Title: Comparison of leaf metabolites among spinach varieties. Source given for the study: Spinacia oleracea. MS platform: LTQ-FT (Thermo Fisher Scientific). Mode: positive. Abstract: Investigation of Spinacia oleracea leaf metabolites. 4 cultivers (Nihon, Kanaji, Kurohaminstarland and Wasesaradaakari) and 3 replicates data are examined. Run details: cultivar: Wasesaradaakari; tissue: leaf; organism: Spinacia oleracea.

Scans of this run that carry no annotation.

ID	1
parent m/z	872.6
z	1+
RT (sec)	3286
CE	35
533.3 ... 393
534.3 ... 569
562.3 ... 20
592.4 ... 138
593.3 ... 722
594.3 ... 999
//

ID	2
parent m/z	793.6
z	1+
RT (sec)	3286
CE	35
259.2 ... 50
462.2 ... 62
471.8 ... 89
505.3 ... 54
521.3 ... 106
554.8 ... 69
560.5 ... 70
568.5 ... 109
592.7 ... 88
596.8 ... 116
602.8 ... 51
614.5 ... 999
653.9 ... 108
655.9 ... 142
701.2 ... 52
734.2 ... 156
744.1 ... 64
758.5 ... 293
//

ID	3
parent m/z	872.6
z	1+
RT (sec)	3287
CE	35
533.3 ... 350
534.3 ... 594
562.3 ... 22
592.5 ... 146
593.3 ... 773
594.3 ... 999
//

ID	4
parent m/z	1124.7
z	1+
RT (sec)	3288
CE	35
864.6 ... 21
995.5 ... 72
1038.5 ... 41
1066.0 ... 192
1066.6 ... 999
1067.6 ... 21
1096.5 ... 39
1106.6 ... 284
//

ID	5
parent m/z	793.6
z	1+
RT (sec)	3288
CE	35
335.6 ... 242
430.1 ... 91
448.2 ... 75
477.1 ... 105
492.7 ... 127
522.5 ... 117
529.0 ... 65
553.3 ... 89
554.0 ... 145
613.8 ... 104
614.5 ... 999
734.7 ... 134
747.3 ... 99
758.2 ... 78
773.5 ... 82
775.2 ... 89
776.7 ... 138
778.5 ... 65
//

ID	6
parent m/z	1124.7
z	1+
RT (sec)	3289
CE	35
995.7 ... 54
1038.5 ... 38
1066.5 ... 999
1067.5 ... 24
1096.7 ... 36
1106.6 ... 259
//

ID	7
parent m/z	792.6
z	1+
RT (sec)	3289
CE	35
343.3 ... 51
365.1 ... 93
470.2 ... 98
489.2 ... 48
543.6 ... 95
553.8 ... 573
554.6 ... 82
595.4 ... 94
599.3 ... 49
613.5 ... 999
651.6 ... 44
653.0 ... 48
732.5 ... 106
733.6 ... 63
757.4 ... 115
758.9 ... 63
774.9 ... 51
775.7 ... 69
//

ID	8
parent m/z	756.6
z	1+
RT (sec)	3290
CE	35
377.0 ... 114
420.6 ... 96
434.4 ... 277
469.9 ... 226
478.4 ... 182
500.3 ... 364
501.2 ... 154
533.2 ... 94
585.1 ... 146
588.9 ... 96
599.5 ... 999
601.6 ... 102
674.3 ... 243
719.4 ... 242
733.1 ... 245
736.8 ... 101
739.8 ... 599
740.7 ... 595
//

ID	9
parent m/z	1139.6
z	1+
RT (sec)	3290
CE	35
1010.5 ... 39
1053.5 ... 30
1081.5 ... 999
1111.5 ... 28
1121.6 ... 385
//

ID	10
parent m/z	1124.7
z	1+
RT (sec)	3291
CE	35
994.6 ... 26
995.5 ... 74
1037.7 ... 22
1038.6 ... 34
1065.7 ... 394
1066.6 ... 999
1096.6 ... 37
1105.8 ... 91
1106.7 ... 240
//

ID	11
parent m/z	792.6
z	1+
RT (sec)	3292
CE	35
281.5 ... 109
335.4 ... 156
337.4 ... 88
470.6 ... 111
503.1 ... 130
531.4 ... 119
553.6 ... 634
555.1 ... 361
556.0 ... 181
567.1 ... 73
585.6 ... 187
595.5 ... 90
613.5 ... 999
643.3 ... 240
732.5 ... 363
757.3 ... 162
772.7 ... 103
774.5 ... 69
//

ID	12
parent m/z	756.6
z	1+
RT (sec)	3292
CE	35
341.4 ... 162
368.8 ... 236
380.9 ... 450
496.3 ... 298
501.1 ... 930
502.0 ... 167
573.6 ... 190
590.8 ... 272
598.6 ... 182
599.4 ... 999
601.6 ... 340
639.1 ... 168
679.8 ... 359
710.4 ... 484
736.5 ... 247
740.6 ... 843
741.4 ... 211
747.7 ... 409
//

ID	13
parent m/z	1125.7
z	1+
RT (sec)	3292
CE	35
950.7 ... 22
996.5 ... 70
1039.6 ... 30
1066.9 ... 205
1067.6 ... 999
1068.6 ... 20
1097.6 ... 42
1107.6 ... 267
//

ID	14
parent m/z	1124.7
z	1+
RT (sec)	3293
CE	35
994.7 ... 29
995.6 ... 68
1038.6 ... 42
1065.6 ... 233
1066.6 ... 999
1096.7 ... 32
1105.8 ... 64
1106.7 ... 255
//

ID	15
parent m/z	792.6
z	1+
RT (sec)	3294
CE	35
230.1 ... 86
320.1 ... 87
335.5 ... 82
419.6 ... 66
420.9 ... 62
465.3 ... 79
469.4 ... 105
471.1 ... 73
521.3 ... 81
553.6 ... 999
554.7 ... 420
567.4 ... 86
570.2 ... 86
613.4 ... 936
668.5 ... 79
732.8 ... 202
742.7 ... 69
747.9 ... 70
//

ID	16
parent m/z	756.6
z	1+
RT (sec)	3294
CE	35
219.0 ... 133
269.5 ... 150
337.0 ... 203
349.4 ... 171
393.2 ... 237
478.4 ... 403
496.2 ... 424
499.8 ... 222
501.4 ... 270
530.4 ... 119
553.7 ... 103
599.3 ... 999
658.3 ... 153
709.7 ... 97
710.8 ... 279
738.6 ... 164
739.8 ... 329
741.2 ... 165
//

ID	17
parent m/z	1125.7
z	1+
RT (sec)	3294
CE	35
865.5 ... 24
996.6 ... 67
1039.5 ... 35
1067.5 ... 999
1097.8 ... 25
1107.6 ... 244
//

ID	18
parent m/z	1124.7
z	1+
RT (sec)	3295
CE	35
864.6 ... 25
899.5 ... 23
995.7 ... 68
1038.5 ... 47
1066.0 ... 186
1066.6 ... 999
1096.6 ... 44
1106.6 ... 306
//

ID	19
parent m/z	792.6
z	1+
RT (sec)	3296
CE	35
263.3 ... 46
275.2 ... 30
295.2 ... 50
335.2 ... 53
336.1 ... 28
549.0 ... 37
554.0 ... 999
555.1 ... 68
593.3 ... 43
595.5 ... 142
609.0 ... 47
613.4 ... 737
732.8 ... 77
733.7 ... 49
743.4 ... 31
757.1 ... 61
760.5 ... 32
772.4 ... 78
//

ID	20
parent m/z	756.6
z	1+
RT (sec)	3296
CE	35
398.2 ... 131
435.6 ... 228
478.2 ... 159
496.0 ... 432
497.2 ... 115
500.5 ... 440
502.3 ... 206
504.6 ... 156
554.9 ... 104
594.1 ... 135
599.4 ... 999
601.2 ... 175
603.4 ... 129
653.7 ... 91
663.4 ... 168
709.9 ... 142
736.5 ... 95
740.8 ... 341
//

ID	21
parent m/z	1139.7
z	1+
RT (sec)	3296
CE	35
1010.6 ... 44
1053.5 ... 27
1081.6 ... 999
1082.5 ... 23
1111.5 ... 30
1121.5 ... 396
//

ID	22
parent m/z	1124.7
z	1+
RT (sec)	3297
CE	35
864.5 ... 23
995.6 ... 68
1038.6 ... 33
1065.9 ... 129
1066.6 ... 999
1067.7 ... 28
1096.6 ... 46
1106.6 ... 277
//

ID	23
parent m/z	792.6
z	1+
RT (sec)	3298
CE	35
282.0 ... 73
335.3 ... 132
468.5 ... 55
473.7 ... 103
491.4 ... 66
525.0 ... 44
553.6 ... 999
554.3 ... 280
555.1 ... 190
595.2 ... 126
613.4 ... 739
650.0 ... 72
733.2 ... 131
735.1 ... 50
742.7 ... 109
745.0 ... 93
746.4 ... 59
775.1 ... 51
//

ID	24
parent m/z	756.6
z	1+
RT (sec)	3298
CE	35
435.3 ... 121
449.1 ... 268
478.3 ... 243
495.9 ... 100
500.6 ... 187
501.3 ... 101
503.3 ... 135
597.6 ... 110
599.5 ... 999
609.8 ... 203
658.0 ... 193
678.3 ... 101
681.7 ... 246
689.3 ... 109
710.2 ... 419
713.0 ... 200
739.5 ... 401
740.6 ... 141
//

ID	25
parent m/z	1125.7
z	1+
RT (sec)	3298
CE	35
996.6 ... 65
1039.6 ... 40
1067.5 ... 999
1097.7 ... 39
1107.6 ... 253
//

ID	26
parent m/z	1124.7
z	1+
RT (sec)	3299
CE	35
864.5 ... 21
995.7 ... 76
1038.5 ... 58
1065.8 ... 140
1066.6 ... 999
1096.7 ... 42
1106.6 ... 289
//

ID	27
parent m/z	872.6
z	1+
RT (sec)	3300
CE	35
533.3 ... 328
534.3 ... 592
562.4 ... 30
592.5 ... 141
593.3 ... 681
594.4 ... 999
//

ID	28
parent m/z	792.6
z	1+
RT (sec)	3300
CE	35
228.9 ... 142
248.1 ... 173
259.5 ... 114
261.4 ... 227
281.2 ... 248
332.9 ... 259
517.4 ... 143
521.3 ... 206
551.6 ... 206
553.4 ... 513
554.1 ... 696
577.3 ... 125
595.7 ... 147
610.4 ... 175
613.2 ... 999
613.9 ... 129
665.4 ... 181
735.4 ... 117
//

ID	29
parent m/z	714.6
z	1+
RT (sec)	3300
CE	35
289.4 ... 166
317.2 ... 167
372.7 ... 59
392.5 ... 91
393.2 ... 158
401.2 ... 60
502.5 ... 86
534.4 ... 189
540.4 ... 70
548.9 ... 124
552.5 ... 79
586.5 ... 154
653.2 ... 83
686.0 ... 73
696.4 ... 315
698.4 ... 999
704.9 ... 135
705.8 ... 138
//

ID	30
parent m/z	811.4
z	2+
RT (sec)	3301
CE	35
666.2 ... 109
666.9 ... 47
680.2 ... 398
680.9 ... 117
722.8 ... 91
723.4 ... 45
727.9 ... 44
736.9 ... 999
737.9 ... 43
788.4 ... 234
793.5 ... 65
801.8 ... 31
1066.6 ... 79
1164.6 ... 63
1165.5 ... 157
1166.7 ... 49
1221.7 ... 29
1222.7 ... 77
//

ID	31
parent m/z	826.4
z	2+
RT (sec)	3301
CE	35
553.7 ... 999
554.6 ... 180
687.2 ... 200
695.7 ... 347
744.2 ... 147
751.7 ... 148
752.5 ... 715
785.3 ... 150
793.7 ... 171
794.4 ... 147
795.0 ... 100
808.3 ... 199
809.3 ... 141
810.1 ... 107
811.0 ... 160
1008.4 ... 134
1196.5 ... 127
1197.5 ... 101
//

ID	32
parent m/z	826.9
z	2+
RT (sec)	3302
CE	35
553.9 ... 999
681.9 ... 384
687.9 ... 397
695.9 ... 703
730.6 ... 246
735.3 ... 166
744.1 ... 403
744.9 ... 327
752.3 ... 596
753.0 ... 254
785.4 ... 298
786.1 ... 183
794.2 ... 389
794.9 ... 223
804.1 ... 408
808.4 ... 506
809.3 ... 317
1180.4 ... 284
//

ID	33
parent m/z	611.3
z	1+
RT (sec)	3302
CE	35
195.1 ... 105
196.1 ... 72
236.3 ... 75
237.3 ... 60
366.2 ... 89
367.3 ... 89
370.2 ... 72
397.2 ... 316
398.2 ... 532
399.2 ... 789
436.4 ... 71
437.2 ... 91
438.2 ... 146
448.1 ... 215
449.1 ... 653
450.2 ... 999
579.3 ... 459
593.1 ... 56
//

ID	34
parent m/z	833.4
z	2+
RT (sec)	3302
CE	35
553.9 ... 388
682.2 ... 227
696.0 ... 985
738.8 ... 165
743.5 ... 182
752.3 ... 552
753.0 ... 153
793.6 ... 618
794.3 ... 245
801.7 ... 128
802.6 ... 999
808.0 ... 136
817.2 ... 188
825.3 ... 157
1097.6 ... 199
1196.4 ... 430
1197.5 ... 234
1253.7 ... 163
//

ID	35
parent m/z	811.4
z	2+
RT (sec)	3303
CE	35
665.8 ... 70
666.6 ... 85
680.1 ... 532
680.9 ... 104
722.3 ... 69
723.0 ... 97
727.7 ... 50
736.6 ... 999
737.4 ... 194
788.1 ... 195
793.5 ... 95
994.5 ... 42
1065.5 ... 66
1066.5 ... 58
1164.5 ... 160
1165.5 ... 114
1221.6 ... 65
1222.6 ... 58
//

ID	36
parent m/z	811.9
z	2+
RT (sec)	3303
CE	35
666.1 ... 79
666.9 ... 123
680.6 ... 599
681.4 ... 85
722.7 ... 45
723.5 ... 160
728.1 ... 47
736.7 ... 328
737.4 ... 999
738.4 ... 52
789.0 ... 291
794.1 ... 128
1066.5 ... 49
1067.4 ... 60
1164.5 ... 58
1165.5 ... 118
1166.5 ... 174
1222.6 ... 50
//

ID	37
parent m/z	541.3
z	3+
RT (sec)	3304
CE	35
491.3 ... 109
497.9 ... 66
509.7 ... 62
525.6 ... 53
626.2 ... 22
680.0 ... 60
736.5 ... 999
737.4 ... 29
//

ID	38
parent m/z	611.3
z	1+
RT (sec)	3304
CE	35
195.2 ... 144
196.2 ... 94
365.3 ... 74
366.3 ... 152
367.2 ... 125
369.2 ... 84
397.2 ... 415
398.2 ... 753
399.2 ... 834
436.0 ... 105
437.1 ... 106
438.2 ... 111
448.3 ... 218
449.3 ... 810
450.2 ... 999
578.5 ... 83
579.2 ... 462
593.4 ... 81
//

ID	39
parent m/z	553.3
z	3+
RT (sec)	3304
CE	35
425.6 ... 125
457.1 ... 189
460.6 ... 143
466.6 ... 168
473.8 ... 131
529.5 ... 130
533.8 ... 320
538.8 ... 160
542.0 ... 219
575.5 ... 393
622.0 ... 251
632.0 ... 616
676.6 ... 434
677.5 ... 131
682.5 ... 127
690.5 ... 999
701.5 ... 205
733.0 ... 198
//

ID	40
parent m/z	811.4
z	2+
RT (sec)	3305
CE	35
666.2 ... 142
679.9 ... 183
680.5 ... 470
723.1 ... 165
728.5 ... 49
736.7 ... 999
737.4 ... 318
788.5 ... 207
793.1 ... 54
794.0 ... 55
995.5 ... 43
1065.4 ... 55
1066.5 ... 86
1164.6 ... 100
1165.5 ... 146
1166.6 ... 53
1221.6 ... 43
1222.6 ... 82
//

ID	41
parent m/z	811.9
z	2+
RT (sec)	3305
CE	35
666.1 ... 79
667.0 ... 216
680.6 ... 783
681.4 ... 116
723.3 ... 137
728.4 ... 56
736.8 ... 618
737.5 ... 999
738.4 ... 62
788.8 ... 233
794.0 ... 170
996.6 ... 54
1066.5 ... 59
1067.6 ... 77
1165.5 ... 125
1166.6 ... 181
1167.7 ... 55
1223.7 ... 73
//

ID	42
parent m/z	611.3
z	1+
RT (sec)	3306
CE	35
195.1 ... 110
196.1 ... 83
236.1 ... 55
237.2 ... 53
365.2 ... 61
366.2 ... 97
367.3 ... 129
369.2 ... 84
370.3 ... 77
397.2 ... 344
398.2 ... 654
399.2 ... 808
437.2 ... 81
438.3 ... 101
448.2 ... 198
449.2 ... 672
450.2 ... 999
579.3 ... 405
//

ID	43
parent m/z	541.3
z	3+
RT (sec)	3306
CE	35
456.2 ... 20
491.3 ... 141
497.7 ... 46
509.7 ... 82
525.7 ... 55
582.8 ... 30
626.3 ... 22
680.0 ... 59
736.5 ... 999
737.4 ... 28
//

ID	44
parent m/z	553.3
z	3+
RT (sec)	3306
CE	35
425.9 ... 325
455.2 ... 196
457.1 ... 394
460.9 ... 259
528.1 ... 221
529.5 ... 367
533.5 ... 421
541.4 ... 242
547.4 ... 217
575.3 ... 289
632.0 ... 703
677.4 ... 245
690.4 ... 999
691.5 ... 259
702.0 ... 388
733.1 ... 397
733.8 ... 168
748.0 ... 209
//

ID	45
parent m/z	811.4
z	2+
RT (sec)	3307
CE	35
666.3 ... 131
680.2 ... 389
681.0 ... 134
722.8 ... 116
723.7 ... 43
728.2 ... 32
736.9 ... 999
737.8 ... 34
788.3 ... 150
789.0 ... 55
793.6 ... 83
794.6 ... 33
1065.5 ... 37
1066.5 ... 66
1164.6 ... 72
1165.5 ... 190
1166.6 ... 57
1222.5 ... 76
//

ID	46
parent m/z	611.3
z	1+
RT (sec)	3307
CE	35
195.1 ... 109
196.1 ... 94
236.2 ... 58
365.2 ... 54
366.2 ... 102
367.2 ... 97
368.2 ... 52
369.2 ... 82
370.3 ... 70
397.2 ... 335
398.3 ... 742
399.2 ... 835
437.2 ... 116
438.1 ... 130
448.2 ... 244
449.2 ... 825
450.2 ... 999
579.2 ... 443
//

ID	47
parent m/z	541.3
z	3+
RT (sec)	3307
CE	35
491.3 ... 108
497.7 ... 26
509.6 ... 84
525.5 ... 43
583.0 ... 24
680.1 ... 50
736.5 ... 999
737.4 ... 35
//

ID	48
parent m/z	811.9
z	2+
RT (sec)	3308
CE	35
666.7 ... 144
680.1 ... 210
680.7 ... 327
681.4 ... 128
723.1 ... 134
728.6 ... 97
737.2 ... 999
737.9 ... 240
788.9 ... 273
793.8 ... 87
794.5 ... 67
1066.6 ... 55
1067.6 ... 43
1164.5 ... 52
1165.5 ... 100
1166.5 ... 157
1222.5 ... 44
1223.6 ... 61
//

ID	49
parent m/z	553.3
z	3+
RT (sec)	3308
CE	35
426.0 ... 244
451.2 ... 149
468.0 ... 138
481.4 ... 164
529.4 ... 139
538.2 ... 162
541.6 ... 168
542.2 ... 231
575.4 ... 380
621.9 ... 317
631.7 ... 319
632.5 ... 310
676.5 ... 295
681.6 ... 211
690.5 ... 999
702.1 ... 148
733.0 ... 283
747.2 ... 160
//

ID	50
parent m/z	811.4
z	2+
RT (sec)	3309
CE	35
665.8 ... 66
666.5 ... 98
679.8 ... 187
680.4 ... 348
722.3 ... 50
723.1 ... 90
736.6 ... 999
737.4 ... 180
787.9 ... 82
788.6 ... 108
793.5 ... 81
1065.4 ... 59
1066.5 ... 47
1164.5 ... 137
1165.5 ... 114
1166.6 ... 35
1221.5 ... 58
1222.5 ... 45
//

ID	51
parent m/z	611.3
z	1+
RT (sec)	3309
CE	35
195.2 ... 149
196.1 ... 85
236.2 ... 86
365.4 ... 95
366.3 ... 73
367.2 ... 105
369.2 ... 85
397.2 ... 342
398.2 ... 704
399.2 ... 981
436.2 ... 70
437.2 ... 77
438.2 ... 126
448.3 ... 228
449.3 ... 839
450.3 ... 999
579.3 ... 404
594.2 ... 70
//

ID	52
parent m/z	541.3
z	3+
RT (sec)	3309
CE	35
491.4 ... 103
497.7 ... 37
509.7 ... 85
525.8 ... 58
626.3 ... 20
680.0 ... 56
736.5 ... 999
737.4 ... 29
//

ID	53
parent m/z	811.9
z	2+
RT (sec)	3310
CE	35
666.7 ... 193
680.1 ... 314
680.9 ... 632
722.8 ... 88
723.5 ... 159
728.1 ... 49
736.7 ... 435
737.3 ... 999
737.9 ... 262
789.0 ... 315
794.0 ... 142
1066.5 ... 66
1067.6 ... 68
1164.6 ... 67
1165.6 ... 128
1166.5 ... 171
1222.6 ... 84
1223.6 ... 92
//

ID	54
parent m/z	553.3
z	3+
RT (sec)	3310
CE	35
425.9 ... 185
451.4 ... 157
457.0 ... 180
481.4 ... 200
529.4 ... 145
533.3 ... 192
538.4 ... 177
541.6 ... 228
575.3 ... 240
576.0 ... 157
622.6 ... 157
632.0 ... 531
676.3 ... 223
676.9 ... 198
681.6 ... 165
690.5 ... 999
701.5 ... 320
733.1 ... 247
//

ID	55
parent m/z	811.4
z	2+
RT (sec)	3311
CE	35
666.1 ... 176
680.1 ... 744
681.0 ... 116
722.7 ... 187
728.1 ... 81
736.3 ... 611
737.0 ... 999
788.1 ... 252
788.9 ... 53
793.1 ... 100
794.0 ... 67
994.4 ... 51
1065.5 ... 98
1066.5 ... 73
1164.5 ... 193
1165.6 ... 170
1221.5 ... 72
1222.5 ... 85
//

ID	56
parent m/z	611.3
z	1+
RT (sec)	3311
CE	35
195.2 ... 107
196.1 ... 74
236.2 ... 67
366.3 ... 87
367.3 ... 88
370.3 ... 73
397.2 ... 310
398.2 ... 719
399.3 ... 774
436.4 ... 54
437.2 ... 54
438.3 ... 152
448.3 ... 214
449.2 ... 597
450.2 ... 999
578.6 ... 50
579.3 ... 293
593.4 ... 49
//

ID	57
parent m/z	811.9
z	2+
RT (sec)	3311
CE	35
666.1 ... 52
666.8 ... 90
680.2 ... 198
681.0 ... 462
722.6 ... 49
723.5 ... 140
728.7 ... 42
736.7 ... 279
737.5 ... 999
788.9 ... 220
794.5 ... 91
1066.4 ... 49
1067.5 ... 49
1164.6 ... 71
1165.5 ... 95
1166.5 ... 160
1222.5 ... 50
1223.5 ... 72
//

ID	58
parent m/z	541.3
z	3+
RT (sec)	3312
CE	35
491.4 ... 101
498.0 ... 46
509.5 ... 55
510.2 ... 32
525.7 ... 27
582.8 ... 37
626.3 ... 23
679.9 ... 67
736.5 ... 999
737.5 ... 106
//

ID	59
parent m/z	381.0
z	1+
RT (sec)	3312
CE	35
312.0 ... 323
313.0 ... 999
//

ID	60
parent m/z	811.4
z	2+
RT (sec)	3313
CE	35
666.3 ... 159
680.2 ... 571
681.0 ... 117
722.7 ... 131
727.9 ... 81
736.7 ... 999
737.4 ... 250
788.4 ... 229
793.2 ... 66
794.0 ... 50
801.8 ... 36
1065.5 ... 54
1066.5 ... 50
1164.6 ... 125
1165.6 ... 125
1166.6 ... 41
1221.6 ... 52
1222.5 ... 78
//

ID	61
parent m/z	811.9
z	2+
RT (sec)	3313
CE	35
666.6 ... 141
680.2 ... 222
680.9 ... 380
722.6 ... 50
723.5 ... 108
728.4 ... 45
736.7 ... 266
737.4 ... 999
789.0 ... 244
794.1 ... 112
996.4 ... 34
1066.5 ... 59
1067.4 ... 49
1164.5 ... 45
1165.6 ... 118
1166.5 ... 104
1222.7 ... 35
1223.5 ... 35
//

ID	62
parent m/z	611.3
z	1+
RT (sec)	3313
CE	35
195.1 ... 124
196.1 ... 75
236.1 ... 72
366.2 ... 82
367.2 ... 87
369.2 ... 77
370.2 ... 74
397.1 ... 351
398.2 ... 696
399.2 ... 837
436.3 ... 62
437.2 ... 118
438.1 ... 92
448.3 ... 282
449.2 ... 679
450.3 ... 999
578.4 ... 70
579.2 ... 386
//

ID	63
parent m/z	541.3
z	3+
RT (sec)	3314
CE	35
482.3 ... 25
491.3 ... 141
497.8 ... 44
509.6 ... 79
525.7 ... 65
582.8 ... 20
626.3 ... 20
680.0 ... 53
736.6 ... 999
737.4 ... 45
//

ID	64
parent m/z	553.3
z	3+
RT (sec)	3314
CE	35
431.8 ... 361
460.6 ... 334
477.2 ... 343
481.5 ... 533
533.4 ... 687
541.8 ... 302
547.2 ... 524
575.3 ... 559
576.3 ... 544
607.9 ... 330
621.7 ... 468
623.9 ... 536
632.2 ... 999
668.3 ... 301
682.0 ... 306
690.2 ... 477
691.0 ... 754
746.8 ... 440
//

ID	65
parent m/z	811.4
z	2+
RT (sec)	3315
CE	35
666.1 ... 111
667.1 ... 41
680.4 ... 542
723.0 ... 149
728.6 ... 30
736.9 ... 999
737.9 ... 32
788.5 ... 168
793.4 ... 51
794.0 ... 63
995.5 ... 29
1065.5 ... 31
1066.5 ... 62
1164.7 ... 84
1165.5 ... 145
1166.5 ... 39
1221.6 ... 27
1222.5 ... 72
//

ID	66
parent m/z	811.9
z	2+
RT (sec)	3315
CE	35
666.1 ... 69
666.8 ... 89
680.2 ... 233
680.9 ... 384
722.7 ... 36
723.5 ... 138
728.5 ... 69
737.2 ... 999
737.9 ... 132
788.9 ... 219
794.1 ... 124
1066.6 ... 45
1067.5 ... 60
1164.6 ... 55
1165.6 ... 103
1166.6 ... 134
1222.6 ... 33
1223.5 ... 57
//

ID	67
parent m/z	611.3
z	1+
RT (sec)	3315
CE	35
195.1 ... 123
196.2 ... 123
236.2 ... 73
237.2 ... 72
366.2 ... 78
367.3 ... 92
369.2 ... 86
397.2 ... 356
398.3 ... 622
399.2 ... 699
437.1 ... 103
438.2 ... 102
448.3 ... 279
449.2 ... 693
450.2 ... 999
578.6 ... 109
579.3 ... 381
593.3 ... 65
//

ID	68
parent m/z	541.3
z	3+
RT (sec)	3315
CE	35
491.2 ... 98
497.8 ... 57
509.7 ... 99
525.4 ... 45
526.1 ... 43
626.3 ... 25
679.9 ... 27
736.5 ... 999
737.3 ... 80
808.4 ... 28
//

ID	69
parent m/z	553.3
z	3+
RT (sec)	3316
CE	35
425.8 ... 350
457.1 ... 383
460.8 ... 268
538.4 ... 259
541.8 ... 471
575.2 ... 388
576.0 ... 310
621.7 ... 289
622.6 ... 218
631.8 ... 510
632.4 ... 271
676.4 ... 602
682.0 ... 210
690.3 ... 999
691.0 ... 628
701.5 ... 368
733.1 ... 345
747.0 ... 229
//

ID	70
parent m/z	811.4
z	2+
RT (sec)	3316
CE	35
666.2 ... 175
680.1 ... 491
680.8 ... 185
722.8 ... 142
727.7 ... 44
736.5 ... 342
737.2 ... 999
788.5 ... 202
793.6 ... 129
994.4 ... 36
995.4 ... 38
1066.4 ... 67
1164.5 ... 62
1165.5 ... 205
1166.6 ... 51
1221.5 ... 37
1222.5 ... 68
1223.5 ... 33
//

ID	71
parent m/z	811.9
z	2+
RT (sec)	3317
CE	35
666.1 ... 81
667.0 ... 98
680.3 ... 299
681.0 ... 318
722.7 ... 44
723.5 ... 146
728.6 ... 52
737.1 ... 999
738.0 ... 157
788.8 ... 182
793.7 ... 59
794.5 ... 56
1066.5 ... 53
1067.5 ... 43
1164.5 ... 41
1165.5 ... 110
1166.5 ... 133
1223.6 ... 63
//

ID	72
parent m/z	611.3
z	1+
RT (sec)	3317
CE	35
195.2 ... 144
196.2 ... 80
236.2 ... 70
237.2 ... 72
366.2 ... 118
367.2 ... 130
370.2 ... 83
397.3 ... 405
398.2 ... 629
399.2 ... 895
436.1 ... 67
437.1 ... 112
438.2 ... 114
448.3 ... 288
449.2 ... 668
450.2 ... 999
578.4 ... 79
579.3 ... 408
//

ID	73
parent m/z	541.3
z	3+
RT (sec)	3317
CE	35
456.2 ... 27
482.0 ... 39
491.3 ... 169
497.8 ... 50
509.7 ... 201
524.8 ... 21
525.7 ... 62
582.8 ... 43
626.3 ... 24
680.1 ... 93
736.3 ... 999
736.9 ... 522
//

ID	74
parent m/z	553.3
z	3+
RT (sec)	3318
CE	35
425.7 ... 224
456.9 ... 251
481.3 ... 219
489.8 ... 242
518.6 ... 231
519.8 ... 225
533.4 ... 252
538.4 ... 377
541.7 ... 559
575.4 ... 580
622.4 ... 236
632.0 ... 999
676.5 ... 732
690.2 ... 791
691.0 ... 813
701.5 ... 539
732.8 ... 267
733.6 ... 221
//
